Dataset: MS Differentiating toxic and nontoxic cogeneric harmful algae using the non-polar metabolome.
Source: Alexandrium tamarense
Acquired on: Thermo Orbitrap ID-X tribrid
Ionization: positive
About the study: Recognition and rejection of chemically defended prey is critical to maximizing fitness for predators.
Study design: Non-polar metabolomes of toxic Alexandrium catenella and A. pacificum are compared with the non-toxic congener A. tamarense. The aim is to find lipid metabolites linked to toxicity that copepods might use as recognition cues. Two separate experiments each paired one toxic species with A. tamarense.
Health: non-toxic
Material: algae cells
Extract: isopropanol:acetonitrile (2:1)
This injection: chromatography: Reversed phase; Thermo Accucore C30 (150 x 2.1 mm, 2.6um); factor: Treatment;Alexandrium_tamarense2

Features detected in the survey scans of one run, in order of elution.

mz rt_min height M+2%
622.504 2.82 8.7e5 -
700.463 2.82 7.6e5 -
367.336 2.83 1.5e6 -
698.557 2.83 1.4e6 -
722.536 2.83 1.1e6 -
904.693 2.83 1.1e6 -
596.452 2.83 1.0e6 -
636.505 2.83 7.3e5 -
554.514 2.83 6.6e5 -
708.541 2.83 6.2e5 -
946.641 2.84 1.4e6 -
706.526 2.84 1.2e6 -
720.520 2.84 1.1e6 -
860.667 2.84 8.6e5 -
884.667 2.84 8.6e5 -
779.471 2.84 7.8e5 -
945.656 2.84 7.0e5 -
736.515 2.85 2.5e6 -
700.536 2.85 2.4e6 -
338.342 2.85 1.3e6 -
909.679 2.85 8.0e5 -
646.504 2.85 7.0e5 -
898.640 2.85 6.1e5 -
904.724 2.86 1.8e6 -
1004.630 2.86 1.6e6 -
983.561 2.86 1.4e6 -
463.378 2.86 9.4e5 -
623.536 2.86 6.3e5 -
813.526 2.87 2.4e6 26
841.579 2.87 6.2e5 -
1559.952 2.88 4.9e6 54
712.515 2.88 2.4e6 11
868.651 2.88 2.0e6 26
769.489 2.88 2.0e6 -
718.526 2.88 1.6e6 -
688.536 2.88 1.5e6 -
574.468 2.88 1.1e6 -
848.625 2.88 1.1e6 -
1046.678 2.88 7.9e5 -
744.541 2.89 5.4e6 14
333.242 2.89 3.0e6 -
866.672 2.89 1.6e6 22
742.477 2.89 1.3e6 -
856.594 2.89 1.1e6 -
635.467 2.89 9.9e5 -
1750.036 2.89 8.2e5 70
870.609 2.89 7.8e5 -
1060.693 2.89 7.4e5 -
756.541 2.90 5.3e6 14
850.560 2.90 4.3e6 34
852.620 2.90 1.1e6 -
930.540 2.90 7.2e5 -
638.499 2.90 6.2e5 -
988.599 2.90 2.6e6 24
721.523 2.90 1.8e6 -
530.442 2.90 1.4e6 -
840.641 2.90 1.1e6 -
982.558 2.91 4.2e6 -
784.573 2.91 1.1e6 -
826.619 2.91 1.0e6 -
908.625 2.91 9.6e5 -
902.614 2.91 8.5e5 -
772.615 2.91 8.2e5 -
662.486 2.91 7.1e5 -
594.473 2.91 6.7e5 -
636.483 2.91 6.5e5 -
696.520 2.92 4.5e6 11
720.520 2.92 3.3e6 -
437.483 2.92 2.9e6 -
718.504 2.92 1.8e6 -
701.476 2.92 1.0e6 -
975.667 2.92 9.7e5 -
364.357 2.92 9.5e5 -
723.460 2.92 6.9e5 -
776.233 2.92 6.3e5 -
612.483 2.93 1.4e6 -
780.493 2.93 1.4e6 -
724.551 2.93 1.1e6 -
1000.599 2.93 9.7e5 -
436.342 2.93 9.3e5 -
728.589 2.93 8.2e5 -
772.573 2.93 7.6e5 -
661.483 2.93 7.5e5 -
958.698 2.94 2.6e6 -
620.488 2.94 7.2e5 -
958.558 2.95 1.3e6 -
722.536 2.95 1.1e6 -
725.475 2.95 7.7e5 -
437.435 2.96 1.0e6 -
825.584 2.96 8.8e5 -
454.462 2.96 8.2e5 -
416.373 2.96 6.5e5 -
875.636 2.96 6.4e5 -
478.389 2.96 6.1e5 -
470.504 2.97 4.4e6 5
737.761 2.97 4.1e6 10
796.615 2.97 2.7e6 13
699.460 2.97 1.1e6 -
759.661 2.97 7.7e5 -
624.520 2.97 7.3e5 -
391.366 2.97 6.7e5 -
793.486 2.98 4.2e6 16
871.620 2.98 1.8e6 22
746.536 2.98 1.4e6 -
561.451 2.98 9.9e5 -
846.609 2.98 9.8e5 -
596.489 2.98 9.2e5 -
767.486 2.98 8.3e5 -
684.562 2.98 7.4e5 -
762.531 2.99 4.0e6 14
800.531 2.99 1.0e6 -
816.562 2.99 1.0e6 -
677.478 2.99 8.9e5 -
524.504 2.99 8.1e5 -
790.562 2.99 8.0e5 -
594.582 2.99 7.2e5 -
723.539 2.99 6.9e5 -
572.431 2.99 6.4e5 -
720.541 2.99 6.3e5 -
1583.028 3.00 1.0e6 -
829.594 3.00 6.2e5 -
780.518 3.00 6.2e5 -
1611.984 3.01 1.5e6 51
796.573 3.01 1.3e6 20
1163.881 3.01 6.9e5 -
1607.029 3.01 3.9e6 70
633.452 3.01 1.8e6 -
830.614 3.01 1.3e6 -
752.568 3.01 1.2e6 -
838.528 3.01 1.1e6 -
577.446 3.01 8.8e5 -
882.610 3.01 7.8e5 -
706.719 3.01 7.7e5 -
690.531 3.01 7.5e5 -
732.541 3.01 7.2e5 -
1651.022 3.01 6.7e5 -
896.625 3.01 6.6e5 -
331.227 3.01 6.6e5 -
801.553 3.02 4.1e6 17
752.589 3.02 3.9e6 13
621.473 3.02 2.6e6 11
771.589 3.02 1.5e6 -
589.446 3.02 1.3e6 -
1007.860 3.02 9.0e5 -
670.526 3.02 7.8e5 -
711.499 3.02 7.3e5 -
714.531 3.02 6.4e5 -
774.567 3.03 1.9e6 -
662.499 3.03 1.9e6 -
736.573 3.03 1.3e6 -
824.531 3.03 1.2e6 -
923.674 3.03 6.8e5 -
622.504 3.03 6.3e5 -
1007.570 3.04 9.1e5 -
828.599 3.04 8.8e5 -
744.520 3.05 3.4e6 16
772.552 3.05 1.3e6 -
683.521 3.05 1.2e6 -
727.494 3.05 8.7e5 -
884.604 3.05 6.5e5 -
639.483 3.06 2.0e6 -
756.493 3.06 1.2e6 -
1525.096 3.06 9.8e5 76
173.449 3.06 8.6e5 -
590.450 3.06 6.9e5 -
814.598 3.06 6.4e5 -
802.583 3.07 5.1e6 17
758.557 3.07 2.6e6 10
674.536 3.07 1.2e6 -
749.476 3.07 1.2e6 -
766.620 3.07 1.1e6 -
712.573 3.07 8.6e5 -
983.570 3.07 8.3e5 -
904.724 3.07 7.2e5 -
789.534 3.08 3.7e6 -
1066.652 3.08 1.6e6 23
338.342 3.08 1.3e6 -
710.557 3.08 1.3e6 -
909.679 3.08 1.1e6 17
868.570 3.09 1.7e6 -
752.604 3.09 1.7e6 -
651.460 3.09 1.6e6 -
742.583 3.09 1.4e6 -
737.472 3.09 1.4e6 -
751.491 3.09 1.4e6 -
793.486 3.09 1.3e6 -
687.481 3.09 9.2e5 -
660.505 3.09 7.8e5 -
675.677 3.09 6.5e5 -
682.525 3.10 3.2e6 8
724.534 3.10 2.8e6 -
822.609 3.10 1.6e6 -
708.562 3.11 2.5e6 16
796.572 3.11 7.9e5 -
713.518 3.11 6.1e5 -
646.504 3.12 2.3e6 -
644.489 3.12 1.4e6 -
649.444 3.12 6.2e5 -
1616.015 3.12 3.4e6 68
622.423 3.12 2.7e6 41
333.242 3.12 1.8e6 -
840.543 3.12 1.1e6 -
627.462 3.12 1.1e6 -
898.640 3.12 6.8e5 -
635.467 3.13 2.9e6 -
1439.022 3.13 1.0e6 65
884.625 3.13 9.4e5 -
740.546 3.13 9.0e5 -
774.610 3.13 8.9e5 -
797.520 3.13 8.5e5 -
826.546 3.14 2.6e6 19
670.468 3.14 2.5e6 -
526.462 3.14 1.3e6 -
692.489 3.14 1.1e6 -
958.571 3.14 8.9e5 -
808.573 3.14 8.8e5 -
672.520 3.14 6.5e5 -
852.574 3.14 6.2e5 -
760.513 3.15 1.2e6 -
1579.021 3.16 1.1e6 77
714.531 3.16 6.7e5 -
876.656 3.17 4.2e6 14
686.557 3.17 3.2e6 7
587.410 3.17 2.5e6 -
844.630 3.17 1.5e6 15
832.594 3.17 1.5e6 -
730.583 3.17 1.3e6 -
582.546 3.17 9.7e5 -
748.551 3.17 8.6e5 -
1231.815 3.17 8.4e5 -
832.524 3.17 8.3e5 -
634.504 3.17 7.4e5 -
843.502 3.17 7.3e5 -
1564.010 3.17 6.7e5 -
605.420 3.18 4.6e6 8
870.588 3.18 3.2e6 -
598.447 3.18 2.0e6 -
331.227 3.18 1.9e6 -
787.464 3.18 1.7e6 -
620.489 3.18 1.3e6 -
1386.921 3.18 1.3e6 42
1232.818 3.18 1.1e6 -
1028.631 3.18 1.0e6 -
906.538 3.18 8.6e5 -
616.515 3.18 8.5e5 -
652.515 3.18 8.1e5 42
798.588 3.18 7.1e5 -
771.560 3.18 6.8e5 -
812.604 3.19 1.4e6 -
649.458 3.19 8.9e5 -
928.599 3.19 6.6e5 -
664.536 3.20 2.9e6 -
624.483 3.20 2.1e6 16
841.579 3.20 1.6e6 -
848.604 3.20 1.3e6 28
976.664 3.20 1.0e6 33
638.499 3.20 1.0e6 -
797.555 3.20 9.3e5 104
642.473 3.20 8.9e5 -
694.562 3.20 8.3e5 -
708.578 3.20 7.4e5 -
1555.021 3.20 7.4e5 -
860.625 3.20 6.6e5 -
814.583 3.21 3.1e6 -
818.578 3.21 2.9e6 -
611.467 3.21 1.6e6 -
738.516 3.21 1.1e6 -
1116.668 3.21 7.0e5 35
954.615 3.22 1.1e6 -
770.557 3.22 1.0e6 -
728.567 3.23 3.5e6 -
1021.592 3.23 1.7e6 -
1645.117 3.23 6.8e5 -
1872.210 3.24 7.2e5 -
904.724 3.24 6.6e5 -
865.321 3.24 6.4e5 -
856.558 3.25 1.6e6 -
904.599 3.25 1.5e6 -
838.619 3.25 1.2e6 -
879.978 3.25 7.8e5 -
784.557 3.25 7.6e5 -
788.604 3.26 2.4e6 -
810.529 3.26 1.3e6 -
858.540 3.27 1.4e6 -
297.279 3.27 1.1e6 -
377.284 3.27 6.7e5 -
674.520 3.28 2.6e6 -
1644.168 3.28 2.3e6 83
368.389 3.28 1.5e6 -
868.672 3.28 9.9e5 -
173.448 3.29 1.1e6 -
1544.137 3.30 3.6e6 59
653.441 3.30 1.0e6 -
1595.100 3.30 8.0e5 -
369.392 3.30 6.3e5 -
612.462 3.31 4.6e6 9
1425.007 3.31 2.4e6 51
466.518 3.31 6.5e5 -
607.436 3.32 4.8e6 12
740.546 3.32 2.2e6 13
333.242 3.32 2.1e6 -
746.557 3.32 2.1e6 -
173.449 3.32 1.5e6 -
808.524 3.32 1.4e6 -
1400.983 3.32 1.3e6 53
716.546 3.32 6.2e5 -
716.567 3.33 3.3e6 -
589.425 3.33 2.2e6 -
698.499 3.33 1.7e6 -
620.510 3.33 1.6e6 -
600.462 3.33 1.6e6 -
845.518 3.33 1.5e6 -
465.514 3.33 1.2e6 -
574.447 3.34 1.1e6 -
1235.846 3.34 1.1e6 54
754.562 3.34 1.1e6 -
366.373 3.34 1.1e6 -
645.392 3.34 8.2e5 -
736.513 3.35 4.1e6 8
740.531 3.35 2.3e6 13
804.599 3.35 1.7e6 -
640.515 3.35 1.6e6 -
636.462 3.35 1.5e6 -
570.452 3.35 8.2e5 -
547.472 3.35 6.1e5 -
816.599 3.35 1.4e6 -
823.568 3.35 7.2e5 -
834.540 3.35 6.9e5 -
762.531 3.35 6.2e5 -
903.667 3.36 4.4e6 18
684.541 3.36 1.9e6 -
824.646 3.36 1.7e6 -
548.467 3.36 1.2e6 -
821.518 3.36 1.2e6 -
928.599 3.36 7.9e5 -
492.405 3.37 3.1e6 -
590.445 3.37 2.3e6 -
534.452 3.37 2.3e6 -
712.572 3.37 1.6e6 10
754.619 3.37 1.5e6 -
469.329 3.37 1.3e6 -
836.604 3.37 1.1e6 -
768.635 3.37 9.4e5 19
689.496 3.38 7.5e5 -
814.583 3.39 1.0e6 25
865.579 3.40 2.1e6 -
470.504 3.40 1.8e6 -
624.520 3.40 9.4e5 -
652.551 3.40 8.9e5 -
843.755 3.41 4.5e6 15
419.397 3.41 2.9e6 -
442.473 3.41 2.2e6 5
441.453 3.41 1.8e6 -
815.805 3.41 1.6e6 14
880.928 3.41 7.8e5 21
811.497 3.41 7.4e5 -
798.588 3.42 3.2e6 -
859.539 3.42 2.2e6 16
865.737 3.42 1.1e6 30
629.475 3.42 9.9e5 -
787.693 3.42 9.7e5 -
589.483 3.42 9.5e5 -
726.567 3.42 7.3e5 -
698.536 3.43 1.1e6 -
703.491 3.43 7.0e5 -
616.461 3.44 2.1e6 6
746.536 3.44 1.1e6 19
550.447 3.44 6.2e5 -
436.342 3.44 6.1e5 -
576.483 3.45 9.3e5 -
627.460 3.45 6.9e5 -
1256.736 3.46 1.3e6 29
650.535 3.46 1.3e6 -
748.572 3.46 1.2e6 -
871.533 3.46 7.3e5 -
628.551 3.46 6.5e5 -
889.511 3.46 6.3e5 -
631.433 3.46 3.2e6 6
780.620 3.46 2.2e6 14
626.535 3.46 1.5e6 -
814.619 3.46 9.6e5 -
1005.860 3.46 8.2e5 -
547.472 3.46 7.4e5 -
603.460 3.46 6.9e5 -
668.583 3.46 6.4e5 -
496.509 3.46 6.2e5 -
654.509 3.47 4.7e6 12
760.573 3.47 1.6e6 42
842.578 3.47 1.0e6 -
853.579 3.48 2.1e6 -
591.441 3.48 1.0e6 -
1392.968 3.48 8.9e5 46
988.688 3.48 7.3e5 -
633.451 3.49 3.3e6 9
690.531 3.49 3.3e6 12
789.479 3.49 3.0e6 -
837.584 3.49 2.8e6 14
609.451 3.49 2.7e6 -
655.433 3.49 2.6e6 11
744.520 3.49 2.5e6 -
